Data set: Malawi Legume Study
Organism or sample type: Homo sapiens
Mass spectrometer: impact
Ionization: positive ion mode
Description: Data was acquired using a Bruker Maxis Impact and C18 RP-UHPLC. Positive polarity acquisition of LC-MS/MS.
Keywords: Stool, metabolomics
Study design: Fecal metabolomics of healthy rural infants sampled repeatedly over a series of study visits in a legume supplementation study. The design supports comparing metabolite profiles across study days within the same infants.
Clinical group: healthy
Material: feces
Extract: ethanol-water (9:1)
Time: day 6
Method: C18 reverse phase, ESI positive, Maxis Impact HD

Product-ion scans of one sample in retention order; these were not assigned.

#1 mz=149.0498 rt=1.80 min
idx|mass/charge|I(rel)
1|105.0335|1000
2|106.0375|137
3|107.9504|37
4|118.9240|53
5|128.9578|54
6|129.0327|53

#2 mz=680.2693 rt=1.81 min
idx|mass/charge|I(rel)
1|337.1071|587
2|338.1083|73
3|339.1162|44
4|365.1359|1000
5|366.1367|256
6|367.1485|36
7|622.0354|39

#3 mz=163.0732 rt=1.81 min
idx|mass/charge|I(rel)
1|105.0320|606
2|106.0338|67
3|116.0703|80
4|116.9518|73
5|118.9397|53
6|120.0776|67
7|123.0728|80
8|127.0456|153
9|128.0278|110
10|130.9952|133
11|133.0117|63
12|139.9845|53
13|163.0763|1000

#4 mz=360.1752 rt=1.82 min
idx|mass/charge|I(rel)
1|105.0329|235
2|120.0761|50
3|135.0692|59
4|149.0377|57
5|163.0757|1000
6|164.0684|52
7|170.0544|64
8|223.0344|55
9|227.0610|55
10|265.0318|50
11|307.9521|52
12|324.1463|50
13|328.2147|50
14|341.2530|50

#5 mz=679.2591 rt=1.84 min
idx|mass/charge|I(rel)
1|337.0580|42
2|337.1028|409
3|338.1067|135
4|339.1082|52
5|365.1349|1000
6|366.1422|176
7|367.1433|35

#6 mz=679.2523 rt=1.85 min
idx|mass/charge|I(rel)
1|337.1032|557
2|338.1121|122
3|365.1360|1000
4|366.1360|284
5|367.1461|43
6|622.0299|38
7|643.4241|38

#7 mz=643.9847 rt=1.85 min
idx|mass/charge|I(rel)
1|149.0581|839
2|273.9019|457
3|285.0758|432
4|315.1253|1000
5|332.0303|432
6|334.0993|383
7|337.1048|469
8|349.9526|370
9|365.1487|383
10|418.8163|642
11|470.9814|370
12|499.0161|370
13|582.0174|457
14|602.0219|543

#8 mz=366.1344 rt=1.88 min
idx|mass/charge|I(rel)
1|85.0658|63
2|211.1158|84
3|243.0960|66
4|289.1055|89
5|319.2432|69
6|320.8897|110
7|325.0286|112
8|329.1026|66
9|329.2977|110
10|337.1938|84
11|349.1394|78
12|361.3375|95
13|364.1802|86
14|366.1396|1000

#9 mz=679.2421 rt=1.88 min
idx|mass/charge|I(rel)
1|337.1019|497
2|338.1080|184
3|365.0622|31
4|365.1371|1000
5|366.1369|210

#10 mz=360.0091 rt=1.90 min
idx|mass/charge|I(rel)
1|87.0570|83
2|105.0321|197
3|129.1008|59
4|163.0497|85
5|163.0746|1000
6|164.0753|178
7|177.0154|64
8|203.1139|59
9|260.9997|68
10|284.9207|68
11|289.9876|53
12|290.0640|61
13|300.9381|51
14|350.8696|57

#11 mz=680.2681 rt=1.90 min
idx|mass/charge|I(rel)
1|167.9247|31
2|337.1078|451
3|338.1084|89
4|365.0690|42
5|365.1340|1000
6|366.0846|37
7|366.1400|278
8|367.1397|56
9|393.0905|33
10|622.0283|54

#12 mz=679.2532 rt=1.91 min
idx|mass/charge|I(rel)
1|337.1015|618
2|338.0999|134
3|365.1360|1000
4|366.1368|270
5|367.1451|57

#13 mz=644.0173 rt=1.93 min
idx|mass/charge|I(rel)
1|149.0597|344
2|167.0267|75
3|202.9568|78
4|315.1242|199
5|316.9466|81
6|398.9665|97
7|527.6312|83
8|535.6019|91
9|562.0111|81
10|602.0169|129
11|603.0243|83
12|641.0014|239
13|641.5049|172
14|644.0098|1000

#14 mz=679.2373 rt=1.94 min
idx|mass/charge|I(rel)
1|337.1041|510
2|338.1068|94
3|365.1346|1000
4|366.1379|173
5|367.1597|44

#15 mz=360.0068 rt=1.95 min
idx|mass/charge|I(rel)
1|105.0328|241
2|106.0384|46
3|163.0756|1000
4|164.0514|48
5|164.0777|110
6|165.1275|73
7|166.0155|54
8|179.0498|62
9|200.9859|50
10|203.0621|50
11|245.1012|79
12|307.9022|56
13|310.9347|71
14|338.9982|66

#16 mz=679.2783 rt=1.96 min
idx|mass/charge|I(rel)
1|337.1046|802
2|338.1087|127
3|365.1355|1000
4|366.1415|193
5|367.1378|35

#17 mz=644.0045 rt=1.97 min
idx|mass/charge|I(rel)
1|149.0589|198
2|261.0787|45
3|268.0455|52
4|337.1012|63
5|362.8267|48
6|379.9754|57
7|424.0026|46
8|445.1043|59
9|582.0192|76
10|602.0280|329
11|641.0034|170
12|641.2560|48
13|641.4691|46
14|644.0112|1000

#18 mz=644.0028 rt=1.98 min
idx|mass/charge|I(rel)
1|137.0124|40
2|149.0642|120
3|186.9661|77
4|253.8305|57
5|270.8708|45
6|330.2014|42
7|412.9900|47
8|496.1828|40
9|542.0065|65
10|602.0184|200
11|640.9523|62
12|641.0126|136
13|641.5119|46
14|644.0060|1000

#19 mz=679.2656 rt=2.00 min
idx|mass/charge|I(rel)
1|318.1097|32
2|337.1043|584
3|337.2352|30
4|338.1094|100
5|365.1359|1000
6|366.1369|251
7|367.1330|53

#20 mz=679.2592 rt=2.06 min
idx|mass/charge|I(rel)
1|337.1031|527
2|338.1047|138
3|365.1370|1000
4|366.1388|223

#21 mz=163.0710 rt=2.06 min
idx|mass/charge|I(rel)
1|105.0319|1000
2|128.0241|235
3|131.0499|235
4|135.0367|329
5|138.9777|188
6|139.9780|329
7|148.0281|235

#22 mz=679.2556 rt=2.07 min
idx|mass/charge|I(rel)
1|337.1050|476
2|338.1093|99
3|365.0569|32
4|365.1353|1000
5|366.1408|170

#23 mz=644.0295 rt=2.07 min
idx|mass/charge|I(rel)
1|139.9945|479
2|149.0582|761
3|187.0575|479
4|263.9443|746
5|276.9854|521
6|304.9435|549
7|333.1660|422
8|334.0845|648
9|337.0949|761
10|366.9050|451
11|407.0825|451
12|568.1107|451
13|602.0104|901
14|641.0104|1000

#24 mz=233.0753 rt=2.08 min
idx|mass/charge|I(rel)
1|84.9634|66
2|105.0454|90
3|143.9733|102
4|147.0812|84
5|150.9885|78
6|157.0182|78
7|176.2265|84
8|197.0089|72
9|199.0107|81
10|200.0471|102
11|209.0662|111
12|210.1277|162
13|210.1848|78
14|233.0776|1000

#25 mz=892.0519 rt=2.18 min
idx|mass/charge|I(rel)
1|156.0101|210
2|271.0304|582
3|272.0343|68
4|273.0251|39
5|293.0146|43
6|329.9567|47
7|413.9680|35
8|476.0075|34
9|477.9844|56
10|540.0073|60
11|621.9244|49
12|622.0302|1000
13|623.0278|149
14|623.0864|89

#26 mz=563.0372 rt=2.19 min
idx|mass/charge|I(rel)
1|230.0900|76
2|249.0743|81
3|255.0676|88
4|292.9716|131
5|293.0128|1000
6|294.0156|139
7|311.0230|124
8|337.0975|136
9|356.3193|91
10|363.0215|121
11|365.1403|76
12|471.0417|104
13|560.0965|76
14|561.0988|91

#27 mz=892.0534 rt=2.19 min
idx|mass/charge|I(rel)
1|156.0103|200
2|271.0309|721
3|272.0358|91
4|273.0272|94
5|335.9697|41
6|393.9636|49
7|455.9789|71
8|477.9940|42
9|540.0065|84
10|558.0336|82
11|621.9319|41
12|622.0281|1000
13|623.0356|222
14|623.1062|84

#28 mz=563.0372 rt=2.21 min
idx|mass/charge|I(rel)
1|183.0052|76
2|185.1068|88
3|264.9648|72
4|271.0316|76
5|273.0230|60
6|274.0847|81
7|293.0125|1000
8|294.0167|153
9|295.0140|105
10|311.0244|81
11|337.1052|76
12|362.9856|60
13|418.9680|74
14|510.1870|72

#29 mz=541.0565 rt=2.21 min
idx|mass/charge|I(rel)
1|116.0270|53
2|149.0584|31
3|156.0112|306
4|157.0174|35
5|158.0089|50
6|230.0782|43
7|271.0301|1000
8|272.0324|188
9|273.0303|87
10|400.4527|42
11|455.0910|34
12|466.4968|35
13|481.5597|37

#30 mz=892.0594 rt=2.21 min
idx|mass/charge|I(rel)
1|156.0107|318
2|271.0320|442
3|272.0323|52
4|289.9461|39
5|293.0137|42
6|351.9561|44
7|393.9661|48
8|475.9936|42
9|539.9963|63
10|622.0291|1000
11|623.0386|117
12|623.0897|34
13|624.0233|48
14|624.1042|37

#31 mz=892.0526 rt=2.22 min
idx|mass/charge|I(rel)
1|156.0125|127
2|271.0320|526
3|272.0355|81
4|273.0272|105
5|413.9737|39
6|475.9970|68
7|622.0267|1000
8|623.0314|127
9|623.0906|52

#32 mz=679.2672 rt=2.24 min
idx|mass/charge|I(rel)
1|337.1056|641
2|338.1105|63
3|365.1356|1000
4|366.1382|209
5|367.1440|35

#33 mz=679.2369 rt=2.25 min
idx|mass/charge|I(rel)
1|337.1006|470
2|338.1046|132
3|365.1364|1000
4|366.1380|292
5|367.1404|34

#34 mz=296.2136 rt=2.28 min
idx|mass/charge|I(rel)
1|87.0463|83
2|88.0798|80
3|116.1100|77
4|125.0985|91
5|143.1070|83
6|149.0583|74
7|222.0852|80
8|230.0391|80
9|247.1980|80
10|252.0372|86
11|283.2219|80
12|285.0959|91
13|294.0748|77
14|296.2153|1000

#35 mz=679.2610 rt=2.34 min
idx|mass/charge|I(rel)
1|337.1016|333
2|338.1109|82
3|365.1366|1000
4|366.1384|252

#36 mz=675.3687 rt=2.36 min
idx|mass/charge|I(rel)
1|140.0731|31
2|160.0752|30
3|163.0740|41
4|337.1054|440
5|338.1092|35
6|348.0705|40
7|365.0756|45
8|365.1351|1000
9|366.1355|116
10|497.2540|34
11|565.4569|32
12|616.1995|32
13|622.0216|47
14|675.3760|45

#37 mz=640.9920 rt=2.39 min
idx|mass/charge|I(rel)
1|146.0627|576
2|149.0614|932
3|254.9184|576
4|298.9748|576
5|315.1012|526
6|328.6619|559
7|331.1361|526
8|332.0437|542
9|413.9754|593
10|416.1826|610
11|477.0367|1000
12|563.0092|661
13|602.0165|983
14|622.0359|542

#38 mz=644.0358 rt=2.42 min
idx|mass/charge|I(rel)
1|149.0610|706
2|150.0674|284
3|337.1009|441
4|354.0113|304
5|365.1340|471
6|375.0634|333
7|378.4146|471
8|389.0466|500
9|410.7143|333
10|418.1347|314
11|434.1356|343
12|489.6835|343
13|602.0198|1000
14|642.2589|471

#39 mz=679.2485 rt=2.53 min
idx|mass/charge|I(rel)
1|337.1016|364
2|338.1127|65
3|365.1364|1000
4|366.1399|208

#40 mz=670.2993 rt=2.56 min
idx|mass/charge|I(rel)
1|168.0650|195
2|204.0872|98
3|308.1144|111
4|316.9963|101
5|339.0317|124
6|356.1787|104
7|363.0669|104
8|366.1353|137
9|448.4422|130
10|455.9891|179
11|480.2238|124
12|622.0263|1000
13|623.0292|355
14|666.3091|127

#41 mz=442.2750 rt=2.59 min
idx|mass/charge|I(rel)
1|149.0608|147
2|206.1185|636
3|207.1233|150
4|220.1330|105
5|223.1463|84
6|276.2076|302
7|277.1902|133
8|294.2171|93
9|295.2218|91
10|349.0051|82
11|381.4380|93
12|420.4952|91
13|440.2500|122
14|442.2690|1000

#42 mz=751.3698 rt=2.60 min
idx|mass/charge|I(rel)
1|138.0528|369
2|144.0674|162
3|168.0660|533
4|186.0789|232
5|199.1082|262
6|204.0854|401
7|329.1805|104
8|366.1374|1000
9|367.1357|177
10|545.2905|380
11|546.3067|141
12|589.3278|94
13|589.8214|130
14|729.9411|134

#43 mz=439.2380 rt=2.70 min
idx|mass/charge|I(rel)
1|119.0491|203
2|147.0429|1000
3|204.0996|194
4|206.1213|333
5|218.1172|87
6|256.0606|114
7|275.1762|118
8|291.0705|116
9|292.2016|323
10|294.2221|260
11|297.1163|89
12|323.0839|198
13|399.0803|96
14|439.2325|285

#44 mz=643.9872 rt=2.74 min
idx|mass/charge|I(rel)
1|149.0613|973
2|171.1163|339
3|197.0238|349
4|216.0255|349
5|266.1123|312
6|333.1263|303
7|337.1054|1000
8|375.2970|266
9|417.9778|275
10|480.9580|266
11|518.0050|385
12|602.0160|523
13|641.0013|688
14|641.4898|275

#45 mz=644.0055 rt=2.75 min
idx|mass/charge|I(rel)
1|105.0391|44
2|149.0575|131
3|315.1212|105
4|334.0645|39
5|437.0642|41
6|523.4931|44
7|580.9468|39
8|589.7888|47
9|602.0170|144
10|641.0009|265
11|641.3889|44
12|641.5038|120
13|642.4779|42
14|644.0127|1000

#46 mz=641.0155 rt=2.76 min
idx|mass/charge|I(rel)
1|149.0620|335
2|228.9740|208
3|263.1353|342
4|337.1039|275
5|342.0555|242
6|365.1338|262
7|398.7952|228
8|425.0250|255
9|493.0917|221
10|546.9796|201
11|572.9901|228
12|602.0134|262
13|602.0607|215
14|641.0107|1000

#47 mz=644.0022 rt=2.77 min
idx|mass/charge|I(rel)
1|149.0595|480
2|275.0105|237
3|298.9787|217
4|315.1319|336
5|334.0978|415
6|337.1148|243
7|353.0146|224
8|467.0901|224
9|539.1639|224
10|572.4727|230
11|602.0245|514
12|641.0042|1000
13|641.5152|625
14|642.0276|224

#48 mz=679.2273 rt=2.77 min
idx|mass/charge|I(rel)
1|337.1051|563
2|338.1095|68
3|339.1115|31
4|365.1357|1000
5|366.1414|224
6|367.1439|65

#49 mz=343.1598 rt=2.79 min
idx|mass/charge|I(rel)
1|95.0864|36
2|105.0338|170
3|120.0788|33
4|163.0741|1000
5|164.0794|104
6|341.1601|68

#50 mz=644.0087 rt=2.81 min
idx|mass/charge|I(rel)
1|149.0577|189
2|322.1405|85
3|337.1021|176
4|338.1060|70
5|355.0880|78
6|394.8656|67
7|413.7657|78
8|500.1870|74
9|543.9241|91
10|602.9862|70
11|628.2474|80
12|640.9992|122
13|641.5145|124
14|644.0100|1000

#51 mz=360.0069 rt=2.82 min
idx|mass/charge|I(rel)
1|85.0262|69
2|105.0328|532
3|116.0734|86
4|132.9870|67
5|163.0747|1000
6|172.9516|47
7|179.0701|69
8|221.0487|49
9|228.1341|47
10|293.1286|59
11|293.1563|49
12|297.1498|54
13|308.1058|91
14|317.9500|52

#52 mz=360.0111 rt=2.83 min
idx|mass/charge|I(rel)
1|105.0148|65
2|105.0334|225
3|146.0042|87
4|149.0551|91
5|163.0412|71
6|163.0741|1000
7|164.0757|279
8|169.0652|69
9|189.0939|62
10|245.9390|71
11|258.0679|76
12|259.1770|78
13|298.1042|65
14|310.1095|78

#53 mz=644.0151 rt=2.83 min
idx|mass/charge|I(rel)
1|126.0472|44
2|149.0595|147
3|197.0087|43
4|244.9991|42
5|315.1167|47
6|333.1053|50
7|337.0992|60
8|338.1034|42
9|466.0641|47
10|552.1324|50
11|622.0195|47
12|624.2731|42
13|641.0082|137
14|644.0129|1000

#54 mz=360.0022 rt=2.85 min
idx|mass/charge|I(rel)
1|99.0821|64
2|105.0339|158
3|160.0753|83
4|163.0421|93
5|163.0735|1000
6|164.0725|83
7|172.0926|62
8|177.0449|58
9|241.0272|68
10|287.1417|68
11|320.8309|66
12|332.8690|73
13|350.6881|60
14|355.0637|66

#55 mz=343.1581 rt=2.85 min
idx|mass/charge|I(rel)
1|105.0325|334
2|110.0654|31
3|163.0439|55
4|163.0753|1000
5|164.0772|192
6|165.0816|39
7|238.9965|32
8|248.9550|31
9|249.0819|31
10|285.0565|31
11|318.1203|42
12|325.1263|32
13|341.1118|56

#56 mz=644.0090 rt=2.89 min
idx|mass/charge|I(rel)
1|105.0328|78
2|149.0606|313
3|268.9330|75
4|278.0651|75
5|315.1312|134
6|326.2125|80
7|329.1631|92
8|330.1713|75
9|511.4373|92
10|564.1702|85
11|602.0340|92
12|641.0004|92
13|641.5048|85
14|644.0111|1000

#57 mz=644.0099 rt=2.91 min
idx|mass/charge|I(rel)
1|149.0607|319
2|174.0820|98
3|243.9491|77
4|302.1058|79
5|315.1204|149
6|324.1580|91
7|337.1154|153
8|356.1338|77
9|405.4677|82
10|501.1175|84
11|542.1006|70
12|602.0381|86
13|641.5118|125
14|644.0141|1000

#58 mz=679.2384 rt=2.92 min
idx|mass/charge|I(rel)
1|337.1054|512
2|338.1009|99
3|365.1354|1000
4|366.1369|193

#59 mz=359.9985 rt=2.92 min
idx|mass/charge|I(rel)
1|105.0344|227
2|130.0664|115
3|149.0549|65
4|163.0751|1000
5|164.0764|157
6|170.9961|75
7|212.0095|75
8|264.0140|85
9|295.0915|82
10|303.1259|87
11|317.0374|80
12|321.1894|72
13|330.9960|67
14|358.2248|75

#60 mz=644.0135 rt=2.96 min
idx|mass/charge|I(rel)
1|149.0578|119
2|197.0160|53
3|315.1208|69
4|337.1103|101
5|364.9617|51
6|402.4511|57
7|450.9378|53
8|581.1646|50
9|602.0397|53
10|603.0331|60
11|622.0283|51
12|632.3832|51
13|641.0001|207
14|644.0085|1000
